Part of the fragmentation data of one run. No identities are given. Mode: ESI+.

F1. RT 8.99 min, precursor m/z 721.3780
277.213   70; 327.231   59; 337.100   82; 365.203   52; 366.130   53; 443.143   62; 533.313   96; 665.313   129; 666.328   65; 717.466   52; 718.466   65; 719.362   72; 719.547   61; 721.376   999

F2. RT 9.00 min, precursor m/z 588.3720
127.033   19; 165.014   43; 190.994   156; 209.005   511; 210.009   61; 217.036   21; 227.016   36; 237.000   999; 238.003   115; 239.006   18; 243.024   19; 255.011   635; 256.016   80; 311.074   126

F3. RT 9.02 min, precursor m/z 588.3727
149.059   68; 165.014   64; 190.991   92; 197.004   70; 209.004   393; 210.004   83; 219.062   73; 227.016   89; 237.000   999; 238.004   115; 255.011   540; 256.020   61; 311.074   84; 585.417   55

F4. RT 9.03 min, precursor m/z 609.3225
147.109   183; 327.225   608; 328.226   259; 365.137   110; 405.186   107; 479.186   174; 479.252   250; 497.200   327; 507.256   159; 553.263   447; 554.264   265; 555.269   115; 607.360   100; 609.320   999

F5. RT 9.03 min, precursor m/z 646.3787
149.055   340; 239.017   268; 249.002   658; 267.011   999; 268.016   211; 285.026   355; 313.018   493; 323.072   214; 337.103   187; 365.134   674; 397.144   260; 643.391   811; 643.473   279; 644.398   678

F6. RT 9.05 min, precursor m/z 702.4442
175.127   334; 233.172   357; 333.061   325; 349.050   355; 351.070   976; 365.136   999; 367.063   676; 369.077   841; 481.211   489; 649.306   405; 698.972   583; 699.452   861; 699.969   296; 702.443   773

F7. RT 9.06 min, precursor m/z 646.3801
149.056   210; 239.017   294; 248.996   155; 265.004   161; 267.009   212; 292.990   123; 313.013   146; 337.103   638; 365.132   367; 366.132   130; 643.392   999; 643.470   248; 644.392   356; 644.476   325

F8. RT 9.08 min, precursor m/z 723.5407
115.071   160; 117.090   230; 175.127   416; 233.177   169; 251.183   89; 262.194   104; 337.102   150; 349.261   103; 389.264   113; 407.276   129; 553.420   101; 597.448   95; 721.376   999; 721.440   160

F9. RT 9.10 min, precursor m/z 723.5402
99.076   199; 117.087   614; 175.130   561; 233.173   363; 234.175   170; 263.197   141; 291.216   283; 331.224   182; 349.254   191; 365.140   148; 407.306   183; 447.292   250; 679.460   150; 721.380   999

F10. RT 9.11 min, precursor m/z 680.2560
117.087   20; 261.216   18; 337.105   395; 338.101   58; 351.251   18; 365.135   999; 365.189   23; 366.138   223; 367.137   33; 506.356   25; 663.493   23; 677.393   21; 677.451   30; 678.390   33

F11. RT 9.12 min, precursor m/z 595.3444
184.027   12; 241.017   13; 257.025   24; 258.032   24; 259.030   13; 409.149   11; 465.203   45; 483.213   15; 521.268   12; 539.278   141; 540.283   50; 541.283   13; 593.419   17; 595.344   999

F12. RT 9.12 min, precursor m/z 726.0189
117.087   794; 157.118   293; 175.130   999; 186.119   284; 233.173   559; 244.164   221; 331.209   186; 389.250   290; 425.304   184; 447.292   352; 505.331   259; 621.422   184; 723.497   185; 726.017   305

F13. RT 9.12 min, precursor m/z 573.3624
167.033   45; 171.025   71; 183.024   234; 211.021   223; 229.031   88; 239.020   212; 257.028   999; 257.065   36; 258.033   157; 261.105   36; 313.086   36; 337.103   73; 365.136   78; 571.348   41

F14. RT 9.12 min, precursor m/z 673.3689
133.094   25; 157.123   32; 203.178   29; 235.170   25; 407.202   445; 408.206   145; 485.339   29; 499.227   34; 543.229   32; 600.305   28; 617.301   141; 618.314   55; 655.481   31; 673.368   999

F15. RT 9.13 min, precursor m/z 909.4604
133.100   14; 187.131   13; 249.125   14; 337.099   13; 338.103   15; 371.220   14; 437.319   13; 595.344   999; 595.630   13; 596.347   357; 597.350   105; 599.413   12; 673.357   17; 907.574   14

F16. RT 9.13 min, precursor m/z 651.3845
206.998   62; 211.129   37; 232.985   53; 250.993   77; 260.976   52; 278.987   547; 279.996   54; 296.999   112; 335.052   136; 337.103   999; 338.105   266; 339.108   60; 353.065   86; 409.122   59

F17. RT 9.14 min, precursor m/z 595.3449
199.126   20; 257.028   22; 258.033   21; 259.027   18; 409.143   16; 465.212   46; 466.215   16; 483.225   25; 521.272   16; 537.270   24; 539.281   128; 540.284   73; 593.319   50; 595.343   999

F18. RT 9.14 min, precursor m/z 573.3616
139.035   79; 153.013   66; 165.016   73; 167.030   69; 171.025   379; 183.026   177; 211.021   231; 239.015   197; 243.010   63; 257.026   999; 261.105   67; 337.106   74; 365.135   96; 571.410   61

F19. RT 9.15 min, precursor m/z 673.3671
164.921   35; 278.983   37; 279.118   78; 333.126   42; 379.205   38; 407.203   306; 408.206   100; 409.207   45; 487.170   58; 599.297   47; 617.299   155; 618.307   50; 671.463   47; 673.366   999

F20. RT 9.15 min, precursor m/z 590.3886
165.014   49; 183.026   84; 190.998   48; 209.003   116; 211.018   138; 236.999   105; 239.016   197; 240.022   39; 255.011   86; 257.027   999; 258.032   83; 313.092   57; 481.206   28; 537.260   44

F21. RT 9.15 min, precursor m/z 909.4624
203.172   41; 273.175   40; 337.106   56; 353.222   39; 378.245   43; 568.319   50; 581.327   48; 593.332   79; 595.346   999; 596.348   215; 597.352   101; 608.357   56; 673.366   62; 907.627   39

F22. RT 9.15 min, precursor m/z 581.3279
105.025   61; 125.081   61; 131.079   63; 135.108   69; 229.146   77; 305.136   77; 317.071   64; 337.104   157; 349.116   68; 405.195   96; 407.199   252; 479.262   346; 481.279   83; 581.328   999

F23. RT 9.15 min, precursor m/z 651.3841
175.152   42; 207.004   202; 232.981   50; 250.993   74; 263.065   88; 278.988   892; 296.995   120; 335.048   116; 337.100   999; 338.108   245; 353.062   105; 409.125   101; 465.377   45; 649.469   50

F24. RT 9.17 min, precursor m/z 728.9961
157.120   266; 175.127   155; 186.121   342; 244.162   170; 291.214   258; 371.230   193; 447.291   344; 505.328   241; 506.336   162; 563.372   243; 679.453   222; 726.481   344; 727.482   290; 728.996   999

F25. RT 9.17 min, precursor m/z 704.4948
175.129   134; 176.089   150; 233.169   249; 351.225   182; 365.131   719; 369.083   180; 540.456   856; 541.465   414; 542.442   999; 543.436   340; 679.462   151; 701.466   169; 702.433   139; 702.509   160

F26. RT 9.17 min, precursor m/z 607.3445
125.056   143; 129.086   181; 225.002   142; 243.011   122; 272.016   154; 451.248   136; 496.220   134; 549.255   203; 551.283   324; 552.276   207; 553.253   176; 605.326   177; 605.393   134; 607.346   999

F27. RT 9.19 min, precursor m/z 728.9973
117.087   493; 157.117   257; 175.127   315; 186.120   320; 233.174   304; 291.218   195; 389.247   193; 447.288   321; 563.369   346; 564.378   193; 726.409   175; 726.512   241; 727.477   241; 729.004   999

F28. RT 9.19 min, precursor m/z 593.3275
81.061   94; 199.131   262; 211.024   117; 239.017   92; 244.133   99; 257.026   999; 258.029   324; 481.198   161; 491.251   121; 537.273   224; 590.440   102; 591.313   106; 591.403   138; 593.325   880

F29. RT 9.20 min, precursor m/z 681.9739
87.038   64; 133.082   72; 309.277   123; 310.284   77; 337.102   548; 338.108   187; 339.102   53; 365.132   901; 366.137   359; 401.218   73; 447.288   48; 457.288   49; 679.399   999; 680.402   552

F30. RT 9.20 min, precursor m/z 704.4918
175.130   136; 233.170   136; 365.134   999; 369.077   150; 377.317   232; 425.141   266; 447.291   176; 540.460   872; 541.460   306; 542.436   339; 701.461   188; 701.529   154; 702.512   308; 704.499   148

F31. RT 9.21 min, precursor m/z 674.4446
184.069   192; 205.083   163; 277.067   908; 279.133   179; 295.080   417; 305.063   999; 306.066   252; 323.073   978; 334.132   159; 379.140   816; 407.200   315; 435.199   499; 509.278   281; 671.459   170

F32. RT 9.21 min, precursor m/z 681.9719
87.040   54; 175.128   35; 197.003   30; 203.125   34; 215.017   33; 280.237   31; 337.101   192; 338.102   68; 365.136   676; 366.137   227; 401.222   43; 662.600   45; 679.400   999; 680.406   461

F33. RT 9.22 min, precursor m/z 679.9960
157.118   63; 159.135   61; 200.116   64; 215.161   48; 229.030   50; 337.102   734; 338.107   116; 365.132   999; 366.137   181; 367.137   53; 677.379   61; 677.412   62; 677.477   54; 678.384   61

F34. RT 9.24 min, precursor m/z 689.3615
197.003   111; 233.027   102; 233.083   74; 337.053   73; 423.195   163; 479.257   370; 480.253   76; 497.275   232; 633.305   95; 634.291   82; 687.413   209; 687.462   187; 687.517   255; 689.359   999

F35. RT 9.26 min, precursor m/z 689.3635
133.080   97; 169.007   127; 177.161   118; 197.008   148; 395.191   130; 423.193   196; 479.261   768; 480.256   141; 497.266   377; 498.287   162; 577.229   102; 633.282   154; 687.474   264; 689.357   999

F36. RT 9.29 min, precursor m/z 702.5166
115.073   103; 117.089   136; 175.127   125; 233.170   173; 291.149   122; 323.070   129; 339.095   96; 383.058   96; 532.360   110; 540.462   999; 541.460   344; 542.442   258; 699.436   211; 702.509   160

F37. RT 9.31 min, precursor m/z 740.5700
110.090   71; 133.083   80; 177.106   111; 217.178   78; 243.209   91; 253.135   72; 260.234   319; 261.234   115; 278.242   81; 291.226   100; 311.293   999; 312.290   202; 560.488   99; 738.491   87

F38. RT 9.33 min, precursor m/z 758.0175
117.088   273; 175.129   464; 186.120   260; 243.206   284; 244.162   245; 291.212   488; 331.207   383; 389.248   506; 505.333   336; 560.506   379; 722.544   319; 723.549   372; 755.544   348; 758.019   999

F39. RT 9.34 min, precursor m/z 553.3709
95.077   106; 133.087   69; 142.020   72; 147.114   62; 331.201   61; 351.160   63; 375.190   76; 399.307   197; 491.325   71; 493.316   65; 550.423   63; 551.346   116; 551.417   68; 553.367   999

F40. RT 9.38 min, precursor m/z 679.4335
111.113   100; 177.127   86; 185.149   103; 231.056   87; 263.201   100; 275.056   99; 337.102   547; 365.132   850; 366.132   279; 491.344   111; 676.395   108; 676.449   151; 677.387   640; 679.440   999

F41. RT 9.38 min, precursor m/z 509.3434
110.092   83; 121.100   101; 133.099   74; 135.073   98; 138.085   74; 153.122   92; 158.091   86; 189.165   89; 235.180   75; 310.285   83; 355.286   75; 506.337   100; 507.355   160; 509.344   999

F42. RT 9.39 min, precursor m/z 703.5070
321.058   968; 322.063   622; 340.068   384; 349.062   555; 350.050   367; 365.133   389; 367.059   948; 377.118   999; 476.234   552; 649.312   478; 701.359   375; 701.442   468; 701.481   413; 703.516   888

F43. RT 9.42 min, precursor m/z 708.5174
87.037   78; 115.070   101; 157.122   59; 175.133   58; 279.173   48; 337.101   55; 341.189   69; 343.212   49; 365.130   204; 483.365   48; 705.382   999; 705.460   91; 706.382   756; 706.535   58

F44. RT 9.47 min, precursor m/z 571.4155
89.054   62; 99.040   51; 155.104   51; 163.116   50; 181.015   53; 226.078   65; 226.134   50; 260.240   55; 261.105   52; 313.061   58; 499.378   48; 553.428   63; 569.440   104; 571.418   999

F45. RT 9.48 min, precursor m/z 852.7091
213.163   143; 227.128   86; 283.260   999; 284.256   133; 291.173   96; 293.185   104; 505.349   105; 507.368   150; 589.481   96; 653.497   95; 849.618   256; 850.560   91; 850.630   149; 852.716   237

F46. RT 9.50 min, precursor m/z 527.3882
95.080   74; 124.039   62; 147.117   60; 203.177   71; 209.079   81; 232.195   67; 249.252   67; 277.144   66; 312.292   68; 320.228   59; 397.260   59; 412.376   67; 525.404   125; 527.389   999

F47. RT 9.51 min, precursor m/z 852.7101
133.076   72; 149.053   81; 177.113   115; 259.209   84; 283.261   999; 284.260   91; 293.211   97; 505.349   75; 537.356   82; 807.998   96; 849.626   156; 850.018   75; 850.622   128; 852.707   191

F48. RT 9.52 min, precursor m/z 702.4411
177.015   85; 223.021   120; 248.999   210; 267.011   171; 295.005   999; 296.008   155; 313.016   748; 314.021   174; 351.066   50; 369.081   290; 370.088   41; 425.143   130; 426.146   43; 702.440   47

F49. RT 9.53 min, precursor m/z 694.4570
121.118   69; 165.089   69; 189.110   153; 211.089   137; 227.121   70; 259.163   94; 265.201   80; 297.174   68; 337.103   76; 437.208   315; 505.354   267; 506.360   137; 691.425   72; 694.462   999

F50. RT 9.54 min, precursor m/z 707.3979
169.118   31; 296.005   28; 325.197   23; 365.133   160; 366.134   40; 539.269   27; 577.257   87; 578.269   27; 651.336   103; 652.332   34; 704.534   26; 705.381   46; 705.468   42; 707.397   999

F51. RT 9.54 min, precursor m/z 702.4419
221.004   65; 223.021   122; 239.021   71; 267.011   145; 276.995   114; 295.007   999; 296.009   155; 310.998   91; 313.018   707; 351.070   66; 369.079   453; 370.084   78; 425.142   180; 702.444   143

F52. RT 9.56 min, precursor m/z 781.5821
101.091   214; 117.086   779; 157.117   650; 175.128   999; 215.143   214; 233.170   785; 291.215   386; 309.223   238; 349.260   257; 367.270   198; 389.258   210; 447.288   302; 505.329   201; 779.462   588

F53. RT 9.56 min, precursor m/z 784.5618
117.087   571; 157.119   610; 175.129   999; 186.121   231; 215.141   336; 233.171   984; 291.214   328; 389.257   204; 447.293   224; 505.330   251; 563.382   214; 679.465   329; 737.501   208; 784.561   331

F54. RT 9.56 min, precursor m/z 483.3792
131.092   24; 133.097   24; 173.096   26; 189.038   27; 191.172   20; 199.092   26; 210.078   22; 218.159   28; 223.148   32; 329.217   27; 449.339   36; 481.273   21; 481.361   114; 483.376   999

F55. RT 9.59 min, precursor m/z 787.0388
117.088   205; 175.129   301; 186.121   296; 215.144   180; 244.164   189; 291.217   167; 389.253   227; 447.293   262; 477.320   161; 505.332   215; 621.419   248; 679.454   165; 784.568   202; 787.037   999

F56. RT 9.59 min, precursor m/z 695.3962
91.051   37; 117.087   50; 139.113   39; 379.355   36; 419.203   42; 507.356   32; 521.277   51; 593.327   115; 594.339   63; 621.336   42; 639.345   35; 693.382   62; 693.459   191; 695.397   999

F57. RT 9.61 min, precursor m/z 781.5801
115.070   254; 117.087   798; 157.117   274; 175.129   999; 233.171   790; 244.164   311; 291.215   404; 349.257   295; 367.268   258; 407.294   303; 447.291   266; 465.341   267; 779.448   270; 781.578   324

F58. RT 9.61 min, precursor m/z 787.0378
175.128   286; 186.121   229; 233.171   252; 244.164   119; 389.247   142; 447.291   349; 505.333   155; 563.382   182; 621.416   231; 737.491   133; 784.061   135; 784.561   319; 785.059   152; 787.037   999

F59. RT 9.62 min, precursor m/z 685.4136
179.030   63; 207.028   83; 225.035   242; 234.981   56; 248.996   67; 251.011   85; 267.010   99; 279.011   92; 295.002   148; 297.020   999; 298.025   119; 313.018   73; 315.031   596; 371.089   106

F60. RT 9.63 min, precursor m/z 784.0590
117.087   652; 175.129   999; 186.121   532; 215.142   456; 233.171   855; 244.163   291; 273.187   263; 291.213   530; 389.248   243; 447.291   273; 505.334   307; 563.373   263; 781.581   298; 784.063   456

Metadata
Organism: Homo sapiens
MS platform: maXis
Study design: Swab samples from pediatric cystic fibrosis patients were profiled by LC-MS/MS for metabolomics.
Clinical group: pediatric cystic fibrosis
Method: maXis LC-MS/MS
Project: Pediatric CF samples
Keywords: Cystic fibrosis, pediatric
Accession: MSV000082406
